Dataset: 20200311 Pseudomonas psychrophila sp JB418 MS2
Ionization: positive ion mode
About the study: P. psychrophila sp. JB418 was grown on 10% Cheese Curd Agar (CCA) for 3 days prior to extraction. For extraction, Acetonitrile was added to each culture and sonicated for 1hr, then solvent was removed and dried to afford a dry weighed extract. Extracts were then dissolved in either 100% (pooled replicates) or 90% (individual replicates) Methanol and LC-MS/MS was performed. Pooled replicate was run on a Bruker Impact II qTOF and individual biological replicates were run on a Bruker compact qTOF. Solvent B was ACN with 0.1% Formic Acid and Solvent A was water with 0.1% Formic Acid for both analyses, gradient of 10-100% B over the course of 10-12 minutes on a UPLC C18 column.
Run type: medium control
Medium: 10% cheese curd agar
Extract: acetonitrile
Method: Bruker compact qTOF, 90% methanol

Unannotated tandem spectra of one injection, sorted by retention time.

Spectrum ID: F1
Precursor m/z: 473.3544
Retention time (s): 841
     Mass      Int.
===================
 172.1152       999
 173.1159       170
 173.1475        38
 174.1133        46
 196.9785        36
 288.0375        64
 300.0631        42
 302.0607        42
 461.0413        34
 471.0946        36
 471.1250        46
 471.3561        89
 471.3999        74
END

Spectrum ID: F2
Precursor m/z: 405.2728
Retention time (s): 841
     Mass      Int.
===================
 145.0616       190
 152.0622       185
 171.0961       275
 178.0847       445
 181.0864       270
 189.1043       270
 196.1119       440
 231.1272       200
 246.9949       205
 283.2655       365
 293.1356       999
 336.2468       409
 375.1579       205
 390.2303       395
END

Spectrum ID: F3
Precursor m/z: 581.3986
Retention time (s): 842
     Mass      Int.
===================
 171.0668       297
 197.0777       351
 199.0878       684
 204.1087       306
 226.0273       342
 230.1121       414
 232.9908       405
 274.1415       333
 286.1999       387
 315.0988       342
 318.2518       621
 384.3210       315
 465.2002       360
 579.3325       999
END

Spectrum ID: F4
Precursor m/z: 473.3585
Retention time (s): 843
     Mass      Int.
===================
 172.1145       999
 173.1166       213
 174.1145        50
 222.0980        34
 286.0413        36
 471.1028        38
 471.3274        71
 471.3692       100
END

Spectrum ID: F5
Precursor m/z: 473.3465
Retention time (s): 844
     Mass      Int.
===================
 172.1148       121
 173.1171        25
 174.1167        19
 270.9694         6
 286.0517        11
 288.0445         7
 330.2114         6
 471.1063       179
 471.2082         9
 471.3493        17
 471.3773        17
 473.3442       999
END

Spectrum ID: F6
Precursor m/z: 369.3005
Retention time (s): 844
     Mass      Int.
===================
 145.0895        93
 163.0080        70
 212.1477        69
 283.2772       108
 324.3260       999
 325.3283       184
END

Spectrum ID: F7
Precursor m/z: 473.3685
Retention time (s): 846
     Mass      Int.
===================
 172.1158       999
 173.1238       115
 174.1107        70
 286.0367        55
 471.0952        50
 471.3456        60
 471.3800        50
END

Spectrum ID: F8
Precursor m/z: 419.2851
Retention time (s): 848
     Mass      Int.
===================
 145.1079        38
 172.1108        45
 182.1917        35
 237.0368        42
 245.0900        35
 245.1154        36
 255.7106        39
 293.1293        71
 315.1726        36
 321.1341        48
 333.1603        50
 349.1991        57
 417.2787       614
 419.2818       999
END

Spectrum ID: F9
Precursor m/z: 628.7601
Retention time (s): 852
     Mass      Int.
===================
 186.0875        60
 233.1848        75
 375.1992        55
 387.2296        60
 447.2802        60
 467.2993        67
 525.3596        55
 561.3867       113
 601.7806        61
 604.4383        56
 625.3906       118
 626.4108       999
 626.4827       161
 628.7559       625
END

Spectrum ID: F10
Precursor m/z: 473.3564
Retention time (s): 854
     Mass      Int.
===================
 172.1148       999
 172.1704        33
 173.1183       172
 174.1116        48
 268.0708        32
 286.0275        61
 428.3122        33
 471.1124        68
 471.3653       116
 471.4265        35
END

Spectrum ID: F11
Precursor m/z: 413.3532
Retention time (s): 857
     Mass      Int.
===================
 254.1944       673
 283.2558       999
 371.1905       765
 411.2390       581
END

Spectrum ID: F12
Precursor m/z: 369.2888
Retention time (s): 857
     Mass      Int.
===================
 155.0094        78
 215.1239       118
 233.0933        95
 261.1161        82
 283.2733        91
 298.9901        80
 313.2565        92
 324.3247       999
 325.3245       158
 333.2542        85
 367.1388        80
 367.1881       115
 367.2834       149
 367.3303        92
END

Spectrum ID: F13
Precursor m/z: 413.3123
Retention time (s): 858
     Mass      Int.
===================
 171.0725       582
 173.0892       771
 173.1181       582
 173.1383       493
 178.0258       569
 191.1552       556
 207.0718       519
 229.9208       531
 283.2596       569
 370.2776       493
 383.2873       620
 411.3239       999
END

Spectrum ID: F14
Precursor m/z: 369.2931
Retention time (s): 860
     Mass      Int.
===================
 158.1029        72
 169.0839        49
 172.1081        63
 217.0055        55
 257.1246        49
 268.2824        45
 283.2506        48
 309.0739        50
 324.3263       999
 325.3253       301
 326.3403        77
 355.1995        99
 369.2968       203
END

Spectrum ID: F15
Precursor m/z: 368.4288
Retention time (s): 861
     Mass      Int.
===================
 232.0886        47
 324.3262       592
 324.3678        83
 325.3298       177
 368.4235       999
END

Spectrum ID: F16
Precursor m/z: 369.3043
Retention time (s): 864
     Mass      Int.
===================
 150.0218        49
 178.0235        34
 181.0900        54
 193.1541        42
 214.9380        37
 220.0224        43
 229.0339        45
 232.9849        58
 284.1197        40
 287.1514        40
 309.1556        37
 324.1790        39
 324.3265       999
 325.3342       232
END

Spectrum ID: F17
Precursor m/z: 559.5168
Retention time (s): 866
     Mass      Int.
===================
 158.9856        73
 181.0506        53
 207.0222        48
 218.1719        46
 262.1710        68
 277.2033        48
 284.2326        47
 316.1278        49
 325.2245        48
 359.2656        62
 385.1332        48
 515.3645        47
 557.4441       148
 559.5179       999
END

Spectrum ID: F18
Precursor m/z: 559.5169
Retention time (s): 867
     Mass      Int.
===================
 197.9671        41
 246.9519        43
 265.9628        56
 319.0151        49
 365.1834        40
 375.2652        50
 443.2465        55
 490.3763        59
 515.3401        40
 539.1398        41
 542.3030        48
 557.4870       191
 557.5407        63
 559.5183       999
END

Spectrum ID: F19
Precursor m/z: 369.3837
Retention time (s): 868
     Mass      Int.
===================
 205.0833        48
 232.0967        63
 245.0589        43
 278.1952        44
 324.3274       999
 325.3264       312
 326.3353        52
END

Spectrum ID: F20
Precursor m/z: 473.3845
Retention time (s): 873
     Mass      Int.
===================
 172.1147       999
 173.1188        98
 174.1123        82
 471.0951        32
 471.3539       120
END

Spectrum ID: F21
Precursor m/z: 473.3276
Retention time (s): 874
     Mass      Int.
===================
 172.1145       999
 173.1199       126
 174.1124        68
 471.1035        51
 471.3538        68
END

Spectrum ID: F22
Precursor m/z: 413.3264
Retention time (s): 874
     Mass      Int.
===================
 156.0765        25
 172.1196        37
 180.0557        38
 229.0626        30
 283.2646        28
 297.2857        34
 383.2874        25
 411.3243        27
 411.4082        25
 413.3243       999
END

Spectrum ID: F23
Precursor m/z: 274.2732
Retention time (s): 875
     Mass      Int.
===================
 147.0740        79
 149.0092        92
 160.1049        98
 162.0215        81
 169.9668       133
 179.9849        81
 194.0027        83
 212.0061       129
 212.2354       120
 230.2514       425
 256.2623       417
 256.2869       401
 257.2664       133
 274.2716       999
END

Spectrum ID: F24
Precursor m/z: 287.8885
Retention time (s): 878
     Mass      Int.
===================
 155.8748       306
 156.8668       666
 162.8762       310
 172.8630       775
 179.8857       206
 189.8717       333
 190.8725       999
 190.9040       240
 198.8776       292
 200.8714       327
 201.8668       185
 208.8789       524
 218.8763       222
 240.9114       201
END

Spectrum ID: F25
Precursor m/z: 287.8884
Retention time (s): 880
     Mass      Int.
===================
 156.8666       387
 157.8719       247
 162.8761       170
 172.8641       597
 175.8885       166
 189.8775       300
 190.8705       999
 198.8923       217
 199.8707       264
 200.8673       483
 201.8777       190
 208.8842       450
 218.8895       179
 226.9046       262
END

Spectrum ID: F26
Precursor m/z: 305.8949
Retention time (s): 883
     Mass      Int.
===================
 145.8759       666
 161.8732       263
 163.8836       463
 173.8667       999
 177.8657       437
 177.8975       442
 180.8914       314
 189.8788       205
 191.8808       526
 205.8943       217
 208.8849       236
 218.8841       224
 235.8696       280
 253.8782       249
END

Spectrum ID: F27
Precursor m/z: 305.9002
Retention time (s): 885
     Mass      Int.
===================
 144.8652       289
 145.8768       368
 162.8842       195
 163.8858       506
 171.8641       207
 172.8627       366
 173.8672       999
 180.8866       410
 189.8779       209
 190.8686       219
 191.8859       463
 208.8796       348
 222.8958       242
 253.8777       229
END

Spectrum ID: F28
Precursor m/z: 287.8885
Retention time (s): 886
     Mass      Int.
===================
 144.8629       200
 156.8650       234
 171.8676       200
 172.8626       607
 180.8828       314
 186.8866       132
 190.8728       999
 200.8665       420
 201.8648       142
 204.8955       148
 206.8834       240
 208.8828       478
 222.8977       201
 226.8952       231
END

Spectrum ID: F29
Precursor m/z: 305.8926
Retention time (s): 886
     Mass      Int.
===================
 144.8677       230
 145.8730       319
 162.8793       353
 163.8843       528
 172.8670       210
 173.8689       999
 177.8651       229
 179.8742       190
 180.8891       328
 187.8580       259
 190.8708       359
 191.8801       335
 208.8818       233
 253.8759       296
END

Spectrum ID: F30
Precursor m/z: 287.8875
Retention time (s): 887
     Mass      Int.
===================
 156.8672       314
 162.8779       110
 171.8593       172
 172.8617       566
 180.8851       143
 190.8728       999
 200.8650       465
 201.8589       194
 204.8898       216
 208.8810       535
 208.9125       160
 218.8735       108
 222.8998       225
 226.8894       277
END

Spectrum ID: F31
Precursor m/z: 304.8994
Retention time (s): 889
     Mass      Int.
===================
 145.8736       244
 162.8764       245
 163.8844       303
 172.8703       166
 173.8679       999
 177.8669       374
 179.8788       311
 180.8866       202
 187.8636       173
 189.8777       176
 190.8706       277
 200.8670       174
 205.8957       207
 208.8795       236
END

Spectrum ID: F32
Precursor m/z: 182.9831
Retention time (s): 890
     Mass      Int.
===================
 144.9187        62
 144.9788        78
 145.9890       999
 146.9758        74
 148.0051        62
 150.9728       131
 154.9439        76
 158.9673       143
 160.0011       378
 160.0239        96
 160.9143        74
 163.9979       119
 170.9069        74
 178.0196       143
END

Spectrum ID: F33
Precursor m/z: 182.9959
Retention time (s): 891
     Mass      Int.
===================
 145.9887       333
 157.9716        44
 158.9711        58
 159.9684       999
 160.0025        78
 160.9732        38
 173.9845       434
END

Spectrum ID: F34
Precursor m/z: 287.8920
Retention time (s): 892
     Mass      Int.
===================
 156.8696       404
 162.8768       138
 172.8611       522
 180.8843       254
 189.8771       188
 190.8725       999
 200.8699       510
 201.8681       190
 206.8905       157
 208.8846       483
 222.8978       274
 226.8988       347
 228.8724       141
 240.9156       172
END

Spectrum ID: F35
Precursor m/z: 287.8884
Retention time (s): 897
     Mass      Int.
===================
 156.8737       309
 162.8768       226
 164.9355       188
 170.8665       215
 172.8640       999
 173.8641       350
 180.8841       482
 190.8749       928
 194.9054       188
 200.8673       624
 201.8624       459
 208.8821       512
 226.8945       269
 228.8720       307
END

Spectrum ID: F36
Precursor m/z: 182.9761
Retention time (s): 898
     Mass      Int.
===================
 145.9886       999
 146.9902       113
 150.9669       244
 154.9581        53
 159.9981       104
 162.9111        54
 164.9873       103
 181.0943        60
END

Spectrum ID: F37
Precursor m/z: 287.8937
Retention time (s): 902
     Mass      Int.
===================
 156.8652       197
 161.0569       134
 162.8755       235
 162.8949       127
 170.8620       127
 172.8614       513
 180.8881       174
 190.8714       999
 191.8738       135
 200.8680       370
 204.8876       204
 208.8823       450
 222.8972       204
 240.9146       182
END

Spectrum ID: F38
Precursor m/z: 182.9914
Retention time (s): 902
     Mass      Int.
===================
 145.9890       999
 148.0004       150
 148.9579        98
 150.9716       209
 156.9423       150
 156.9717       112
 158.9186       150
 160.0063       132
 162.9901       125
 163.9816       105
 164.9779       257
 168.9644        84
 169.0040        80
 179.8782        80
END

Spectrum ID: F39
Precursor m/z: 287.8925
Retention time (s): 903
     Mass      Int.
===================
 156.8672       170
 162.9047       179
 172.8602       656
 180.8887       193
 186.8759       172
 190.8721       999
 194.9013       273
 200.8770       156
 201.8641       239
 208.8782       429
 222.8964       255
 226.8944       172
 228.8774       241
 240.9179       282
END

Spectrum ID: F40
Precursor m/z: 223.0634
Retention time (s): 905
     Mass      Int.
===================
 145.9895       999
 146.9741       142
 150.9667       172
 152.9266       105
 158.9118       116
 159.9678       521
 160.0064       163
 164.9841       148
 173.9861       204
 181.0385       137
 184.8846       107
 191.0010       255
 193.0002       105
 196.9682       107
END

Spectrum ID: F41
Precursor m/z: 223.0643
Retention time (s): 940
     Mass      Int.
===================
 145.9875       206
 151.0236       103
 169.0339       140
 173.9784        92
 176.9788       201
 180.9887       133
 191.0009       999
 192.9902       115
 193.0073       107
 206.9961       115
 207.0308       214
 209.0112       895
 210.0063       255
 211.0068       115
END

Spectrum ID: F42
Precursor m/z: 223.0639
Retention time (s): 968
     Mass      Int.
===================
 145.9886       152
 149.9894        97
 150.9461       130
 156.0095        97
 159.9696       273
 164.9811       170
 169.8985       123
 180.9805        97
 190.9980       790
 191.0365       101
 207.0374       289
 209.0126       999
 210.0044       119
 211.9908       108
END
